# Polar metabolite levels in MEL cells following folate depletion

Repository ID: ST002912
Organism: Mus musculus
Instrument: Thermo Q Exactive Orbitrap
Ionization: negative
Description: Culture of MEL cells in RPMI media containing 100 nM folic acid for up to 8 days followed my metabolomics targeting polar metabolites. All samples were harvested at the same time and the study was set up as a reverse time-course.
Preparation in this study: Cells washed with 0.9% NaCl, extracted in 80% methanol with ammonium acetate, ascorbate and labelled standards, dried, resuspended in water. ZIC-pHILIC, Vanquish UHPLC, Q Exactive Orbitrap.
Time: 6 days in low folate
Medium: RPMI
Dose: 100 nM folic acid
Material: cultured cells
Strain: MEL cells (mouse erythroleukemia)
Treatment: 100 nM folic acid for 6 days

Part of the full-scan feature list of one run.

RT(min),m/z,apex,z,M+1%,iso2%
18.19,154.960,9.8e4,-,-,-
18.19,96.978,9.7e4,-,-,-
18.19,117.929,5.5e4,-,-,-
18.22,154.973,2.9e4,-,-,-
18.27,116.929,3.9e5,-,-,-
18.27,96.978,1.2e5,-,-,-
18.29,101.025,2.9e5,-,-,-
18.29,114.952,6.1e4,-,-,-
18.44,120.973,2.9e5,-,-,-
18.44,156.909,1.8e5,-,-,-
18.44,158.909,6.6e4,-,-,-
18.44,276.902,4.0e4,-,-,-
18.47,157.910,4.0e4,-,-,-
18.47,294.913,3.6e4,-,-,-
18.49,160.911,7.0e4,-,-,-
18.49,376.862,6.4e4,-,-,-
18.52,103.015,2.5e4,-,-,-
18.57,101.025,2.6e5,-,-,-
18.57,460.845,2.4e4,-,-,-
18.62,146.966,3.9e5,-,-,-
18.62,90.972,2.4e5,-,-,-
18.62,134.048,5.2e4,-,-,-
18.62,316.895,3.6e4,-,-,-
18.64,116.929,3.1e5,-,-,-
18.64,355.880,3.4e4,-,-,-
18.64,300.918,3.2e4,-,-,-
18.64,482.827,3.1e4,-,-,-
18.64,382.867,3.0e4,-,-,-
18.64,448.839,2.8e4,-,-,-
18.67,388.866,3.2e4,-,-,-
18.69,125.036,4.6e4,-,-,-
18.69,391.869,3.4e4,-,-,-
18.69,118.009,3.2e4,-,-,-
18.69,424.854,2.8e4,-,-,-
18.72,110.025,2.8e5,-,-,-
18.72,135.030,2.0e5,-,-,-
18.72,143.035,4.1e4,-,-,-
18.72,100.982,3.4e4,-,-,-
18.72,371.872,3.2e4,-,-,-
18.72,488.829,2.9e4,-,-,-
